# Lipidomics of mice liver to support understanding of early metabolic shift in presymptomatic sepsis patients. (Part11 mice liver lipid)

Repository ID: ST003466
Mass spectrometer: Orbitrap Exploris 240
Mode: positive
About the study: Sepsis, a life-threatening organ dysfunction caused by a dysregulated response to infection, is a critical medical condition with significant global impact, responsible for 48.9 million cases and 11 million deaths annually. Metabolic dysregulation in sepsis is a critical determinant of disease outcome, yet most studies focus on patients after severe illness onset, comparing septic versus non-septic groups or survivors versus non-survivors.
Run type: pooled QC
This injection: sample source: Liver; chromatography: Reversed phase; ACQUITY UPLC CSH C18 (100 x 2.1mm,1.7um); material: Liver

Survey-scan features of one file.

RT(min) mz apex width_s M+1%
4.74 389.112 8.9e6 5 -
4.74 223.063 8.0e6 5 -
4.74 225.043 6.7e6 5 -
4.75 776.232 4.0e9 6 73
4.75 832.295 5.7e7 7 -
4.75 833.295 4.8e7 7 70
4.75 355.070 1.9e7 6 33
4.75 781.187 1.8e7 6 66
4.75 778.325 1.6e7 6 37
4.75 299.062 1.5e7 6 20
4.75 429.089 1.0e7 5 35
4.75 297.082 8.3e6 3 -
4.75 503.107 7.0e6 5 -
4.76 741.195 5.4e7 6 74
4.76 202.078 5.0e7 6 10
4.76 818.280 2.5e7 8 66
4.76 778.155 1.8e7 5 37
4.76 203.086 9.7e6 6 -
4.77 799.160 1.2e7 8 -
4.77 285.010 6.5e6 5 -
4.78 797.161 1.9e7 9 -
4.79 670.467 7.2e6 5 47
4.79 726.530 6.9e6 3 38
4.85 552.197 2.6e7 5 46
4.91 762.180 2.3e8 5 72
4.91 745.154 8.7e6 5 73
4.92 790.211 1.4e7 6 73
4.94 836.199 1.3e7 6 74
5.00 519.139 8.0e6 5 48
5.24 686.182 2.4e7 5 62
5.25 780.553 3.0e7 6 48
5.25 669.155 8.0e6 5 64
5.27 790.211 4.0e7 6 72
5.28 762.180 1.8e8 5 71
5.28 804.226 1.1e7 6 71
5.28 783.109 1.1e7 6 72
5.28 767.135 1.1e7 6 70
5.28 818.242 7.6e6 5 72
5.31 612.200 6.3e6 7 48
5.34 804.553 2.1e7 7 52
5.35 854.569 9.3e6 7 57
5.40 670.242 6.9e8 5 63
5.40 593.158 2.1e7 5 60
5.40 912.197 1.5e7 6 84
5.41 698.273 2.0e7 6 64
5.41 202.078 6.6e6 6 11
5.45 716.229 7.6e6 5 70
5.51 876.560 5.8e6 6 50
5.53 762.180 3.6e7 5 71
5.53 790.211 2.1e7 6 71
5.53 818.242 6.6e6 5 75
5.53 804.227 5.8e6 6 79
5.65 912.197 2.1e7 7 87
5.65 612.200 8.1e6 7 60
5.66 830.569 6.3e7 7 55
5.66 940.228 1.0e7 7 90
5.66 968.260 5.9e6 7 89
5.71 762.507 6.7e6 7 50
5.72 780.554 2.5e7 7 51
5.73 686.182 2.9e8 6 65
5.73 742.244 2.1e7 6 65
5.74 730.538 1.2e7 7 47
5.75 836.199 2.0e7 6 74
5.75 864.231 7.5e6 5 78
5.75 714.214 7.0e6 7 63
5.78 804.553 7.0e6 7 55
5.82 912.197 3.6e7 7 86
5.82 940.228 1.4e7 7 81
5.83 968.260 1.1e7 7 86
5.86 626.215 2.1e8 6 59
5.86 654.247 1.1e7 6 57
5.86 371.101 8.8e6 7 32
5.96 756.554 9.1e7 12 47
5.96 762.180 3.9e7 6 74
5.96 790.212 1.4e7 6 75
5.98 593.158 6.2e6 7 58
6.05 806.569 1.0e8 6 54
6.05 702.214 3.0e7 5 63
6.05 685.187 1.4e7 6 -
6.05 686.186 1.2e7 6 -
6.05 788.522 9.9e6 7 53
6.05 687.185 9.1e6 5 51
6.07 780.554 3.8e7 7 47
6.07 595.136 8.4e6 5 -
6.12 878.282 1.0e8 10 83
6.12 815.214 2.8e7 7 79
6.12 894.299 1.8e7 9 52
6.12 299.062 1.3e7 7 24
6.12 268.978 7.7e6 7 -
6.12 738.508 6.7e6 7 38
6.13 850.251 3.2e9 8 80
6.13 906.314 6.6e7 8 82
6.13 202.078 3.3e7 8 -
6.13 851.166 1.5e7 8 68
6.13 871.180 1.5e7 10 74
6.13 371.101 9.1e6 7 -
6.13 445.120 7.7e6 7 35
6.13 285.010 7.2e6 8 -
6.14 851.144 1.9e7 8 74
6.14 359.029 9.9e6 8 25
6.14 203.086 9.5e6 7 -
6.14 857.202 6.3e6 7 55
6.15 892.298 2.1e7 10 86
6.15 355.070 1.6e7 8 39
6.15 225.043 6.8e6 7 -
6.25 626.216 3.4e7 6 60
6.26 723.143 8.6e6 9 -
6.27 730.245 2.4e7 8 67
6.28 702.214 1.6e8 6 65
6.28 685.187 3.9e7 6 64
6.29 595.137 3.4e7 6 54
6.29 744.260 8.8e6 8 72
6.30 804.551 6.8e6 7 49
6.31 782.569 2.3e8 7 49
6.32 836.199 2.6e7 6 74
6.32 912.197 6.8e6 7 88
6.34 864.228 6.0e6 11 74
6.45 626.216 2.5e7 9 60
6.45 760.201 6.3e6 7 68
6.50 707.169 2.2e7 10 68
6.51 202.078 7.3e6 9 12
6.51 734.242 6.4e6 10 42
6.52 730.245 6.6e7 10 69
6.52 685.187 2.5e7 7 71
6.52 723.143 1.6e7 10 65
6.52 728.229 1.4e7 6 70
6.52 579.106 7.1e6 6 56
6.53 702.213 5.2e8 6 67
6.53 595.137 9.0e7 6 58
6.53 667.177 4.5e7 6 62
6.53 563.074 8.5e6 6 52
6.53 758.276 7.4e6 8 75
6.54 744.260 2.0e7 10 65
6.54 709.168 1.1e7 9 -
6.54 651.145 8.7e6 6 56
6.60 756.554 8.4e7 7 49
6.61 794.569 5.8e6 10 55
6.62 744.554 3.8e7 6 46
6.62 369.352 5.8e6 8 30
6.64 764.522 8.9e6 16 48
6.68 703.575 6.4e7 8 47
6.73 829.554 2.1e7 12 32
6.76 828.551 4.2e7 12 -
6.76 836.198 6.2e6 8 -
6.77 806.569 2.3e9 8 52
6.77 740.522 2.4e7 7 44
6.78 202.078 1.4e7 8 11
6.81 844.525 1.1e7 11 -
6.82 770.570 1.1e7 10 51
6.85 912.197 8.3e6 23 85
6.99 832.585 1.9e8 8 54
6.99 854.567 1.0e7 7 53
7.00 836.544 1.0e7 8 56
7.14 744.260 5.9e8 7 69
7.14 667.177 7.7e6 7 67
7.16 772.292 3.0e7 6 72
7.17 790.247 6.0e6 7 67
7.18 536.165 1.3e7 7 52
7.18 760.200 1.1e7 7 70
7.21 732.554 5.4e7 11 43
7.25 904.591 8.5e7 7 52
7.25 887.564 2.1e7 7 47
7.25 627.535 1.4e7 7 42
7.26 858.599 7.9e6 9 61
7.27 782.569 2.2e9 9 49
7.27 783.667 7.2e6 9 -
7.28 202.078 1.7e7 9 12
7.30 764.522 4.7e8 8 48
7.30 782.664 1.6e7 9 -
7.30 782.446 5.8e6 9 48
7.36 804.551 2.7e7 14 53
7.36 820.524 7.5e6 13 -
7.47 880.261 2.2e7 5 82
7.47 830.567 9.8e6 8 53
7.47 816.263 8.4e6 6 71
7.47 895.278 7.5e6 6 80
7.48 760.201 1.1e8 7 70
7.48 908.293 1.4e7 6 80
7.48 894.277 7.8e6 6 -
7.48 686.219 5.8e6 8 -
7.49 808.585 3.5e8 9 51
7.49 852.230 9.2e7 7 82
7.49 817.193 1.3e7 7 -
7.49 818.193 1.1e7 7 78
7.49 836.198 7.8e6 8 -
7.49 837.200 7.3e6 8 78
7.50 820.584 9.6e6 8 50
7.51 812.545 1.5e7 8 53
7.53 790.538 1.1e8 8 51
7.58 758.569 3.5e9 9 47
7.58 759.538 2.5e7 5 -
7.58 202.078 2.1e7 11 15
7.62 669.154 1.0e7 8 53
7.64 776.232 7.1e7 8 72
7.64 741.195 4.8e7 7 69
7.64 796.525 1.1e7 14 49
7.65 780.551 4.0e7 14 49
7.68 804.263 1.5e7 7 63
7.79 728.266 6.4e6 8 69
7.80 700.234 1.5e8 8 68
7.81 820.585 2.1e7 8 56
7.82 806.567 2.5e7 11 51
7.82 822.541 6.4e6 11 44
7.84 784.585 5.5e8 9 49
7.84 834.600 1.1e7 8 50
7.84 852.230 9.5e6 7 74
7.85 740.522 1.6e8 8 47
7.99 984.331 1.6e7 10 -
7.99 924.174 1.1e7 10 -
7.99 203.086 6.5e6 8 -
7.99 927.170 6.1e6 10 -
8.00 889.231 1.6e7 8 81
8.00 925.149 1.4e7 9 87
8.00 815.214 1.1e7 10 65
8.00 945.199 1.0e7 10 89
8.01 952.301 1.1e8 8 93
8.01 951.283 8.0e6 8 -
8.01 950.284 7.6e6 3 -
8.02 924.270 2.3e9 9 87
8.02 202.078 2.8e7 9 13
8.02 925.392 1.4e7 9 88
8.02 925.367 1.2e7 9 88
8.02 355.070 1.0e7 9 30
8.02 268.978 6.4e6 9 -
8.02 371.101 6.0e6 9 28
8.03 980.332 5.6e7 10 88
8.03 947.197 8.7e6 9 67
8.03 299.062 8.1e6 9 30
8.03 927.146 7.2e6 9 -
8.04 966.316 1.9e7 10 95
8.04 925.173 1.1e7 10 -
8.04 926.171 1.1e7 10 -
8.04 359.029 9.4e6 10 34
8.04 653.125 6.9e6 8 46
8.05 850.251 3.2e7 9 73
8.05 743.174 1.3e7 9 67
8.05 985.331 7.1e6 10 44
8.10 766.538 7.1e7 10 46
8.12 796.585 6.8e6 9 50
8.13 753.613 3.9e7 9 48
8.13 908.293 3.1e7 9 86
8.13 859.184 8.6e6 9 62
8.14 818.194 1.1e7 8 76
8.15 852.230 9.2e7 8 80
8.15 817.192 1.3e7 8 -
8.15 894.277 1.2e7 10 82
8.16 880.261 3.8e7 9 83
8.16 810.600 2.0e7 9 51
8.16 857.185 1.2e7 10 79
8.16 873.159 9.9e6 9 75
8.17 808.585 2.7e7 10 51
8.18 784.585 1.8e8 9 49
8.18 716.522 7.5e7 8 44
8.21 806.567 8.0e6 9 55
8.22 746.570 1.0e7 9 -
8.25 776.232 1.7e7 8 75
8.25 741.195 6.0e6 8 70
8.28 804.264 6.6e6 8 70
8.30 910.218 7.2e6 9 87
8.33 700.234 1.1e7 8 67
8.42 796.585 1.5e7 9 50
8.44 742.538 3.5e7 10 47
8.44 772.585 8.6e6 10 46
8.44 638.270 7.6e6 7 57
8.45 811.604 8.5e6 11 28
8.65 954.153 9.4e6 10 86
8.69 700.234 8.4e6 14 64
8.78 772.585 1.6e7 11 49
8.94 1104.170 1.3e7 12 105
8.95 724.528 6.4e6 9 46
8.96 810.601 1.0e7 10 54
9.01 834.600 3.7e8 9 54
9.02 856.582 2.0e7 8 54
9.04 891.212 7.3e6 9 87
9.04 928.249 6.7e6 10 64
9.05 1044.203 8.4e6 14 92
9.10 734.569 5.7e7 10 46
9.34 810.601 6.1e6 12 59
9.42 798.541 7.2e6 10 50
9.45 760.585 6.4e8 10 46
9.45 682.541 6.9e6 8 54
9.46 782.567 3.0e7 10 49
9.46 202.078 7.3e6 12 15
9.47 847.312 1.2e7 10 -
9.50 818.279 4.0e8 9 75
9.53 846.310 1.5e7 10 -
9.53 926.251 1.4e7 12 89
9.53 848.310 9.1e6 10 52
9.53 954.281 7.3e6 9 73
9.54 610.184 2.5e7 9 59
9.62 520.509 7.4e6 8 36
9.62 560.501 6.2e6 7 41
9.63 538.519 1.1e7 8 41
9.70 810.600 8.3e8 10 52
9.70 1104.170 7.1e6 10 91
9.71 792.554 1.3e8 9 49
9.71 832.582 2.9e7 11 54
9.71 848.556 8.3e6 11 53
9.73 786.601 8.2e7 12 49
9.73 924.270 1.0e7 12 82
9.81 834.220 4.6e7 9 82
9.81 836.616 2.6e7 11 50
9.82 894.186 1.1e8 10 86
9.82 922.218 1.9e7 11 88
9.82 950.249 7.1e6 9 82
9.83 936.233 8.8e6 9 85
10.08 202.078 7.6e6 12 9
10.12 786.600 1.1e9 10 49
10.12 824.556 9.8e6 12 54
10.13 808.582 3.7e7 12 50
10.14 984.236 3.3e7 10 91
10.16 1012.267 6.9e6 13 91
10.17 812.616 2.2e7 12 46
10.25 1044.203 3.1e7 11 97
10.35 774.253 7.6e7 9 74
10.35 862.251 1.6e7 10 80
10.40 834.220 1.6e8 11 83
10.41 202.078 2.1e7 12 -
10.41 818.194 1.1e7 11 -
10.43 1054.351 4.4e7 12 -
10.43 1056.350 3.8e7 13 66
10.43 817.193 1.3e7 11 -
10.43 819.192 1.2e7 9 40
10.43 1059.350 6.6e6 12 -
10.44 1041.337 1.2e7 14 -
10.46 768.554 2.5e8 10 52
10.46 1026.320 5.9e7 13 91
10.46 1055.352 4.1e7 13 -
10.46 1058.350 1.5e7 13 -
10.46 359.028 7.4e6 10 -
10.46 1000.179 6.5e6 12 -
10.46 965.250 6.1e6 11 76
10.47 998.289 1.5e9 12 94
10.47 999.153 1.0e7 12 92
10.47 999.426 9.8e6 12 89
10.47 1019.218 7.4e6 14 -
10.48 999.399 7.2e6 10 90
10.48 355.070 6.5e6 12 33
10.49 1042.337 1.1e7 14 61
10.49 790.536 9.0e6 14 -
10.49 999.180 8.0e6 12 -
10.51 737.546 2.8e7 11 31
10.51 963.252 8.9e6 9 87
10.51 1020.219 8.6e6 12 78
10.51 299.062 6.4e6 12 23
10.52 663.454 1.9e7 10 51
10.52 1040.336 1.4e7 14 -
10.53 680.480 1.3e7 9 47
10.54 736.543 5.6e7 11 -
10.57 708.512 1.4e7 10 44
10.58 794.569 6.4e6 12 44
10.67 984.237 2.8e7 11 93
10.87 634.541 2.2e7 10 44
10.87 834.220 1.6e7 11 79
10.88 639.496 2.0e7 9 43
10.88 655.470 1.3e7 10 45
10.89 662.572 7.4e6 9 46
10.91 744.554 3.2e7 11 49
10.92 812.616 3.9e7 11 53
11.12 1047.202 7.7e6 28 -
11.14 1044.204 1.3e7 27 98
11.38 834.220 6.4e7 11 80
11.41 712.289 7.3e6 10 63
11.76 1044.204 9.2e6 17 99
12.08 1012.268 8.8e6 12 94
12.09 984.237 2.0e7 13 90
12.11 908.239 6.0e6 12 88
12.19 1044.204 9.4e6 13 94
12.22 684.203 2.0e7 11 66
12.52 892.298 2.8e8 11 84
12.52 948.361 6.5e6 11 86
12.53 788.616 2.8e7 16 48
12.53 920.329 1.3e7 11 86
12.63 908.238 2.0e7 12 86
12.70 1042.298 7.3e6 13 -
12.74 1012.267 9.9e6 12 95
12.75 984.237 3.8e7 15 90
12.75 1040.299 8.3e6 13 94
13.02 1014.267 8.7e6 10 63
13.11 610.541 3.4e7 6 39
13.11 615.496 2.3e7 5 39
13.11 631.470 9.4e6 5 35
13.13 774.253 6.9e7 5 73
13.13 667.177 2.4e7 5 62
13.13 757.226 1.6e7 5 77
13.16 1100.338 5.6e7 6 105
13.16 203.086 6.9e6 5 -
13.17 1072.308 2.6e9 5 102
13.17 1128.370 1.1e8 5 108
13.17 202.078 3.6e7 5 16
13.17 1114.354 2.2e7 5 100
13.17 1073.460 1.8e7 5 95
13.17 1093.236 1.5e7 3 97
13.17 1037.269 1.4e7 3 73
13.17 1074.185 1.4e7 4 52
13.17 1073.430 1.3e7 5 69
13.17 359.028 1.1e7 5 21
13.17 355.070 1.0e7 5 24
13.17 299.062 8.7e6 5 -
13.17 268.978 8.5e6 5 -
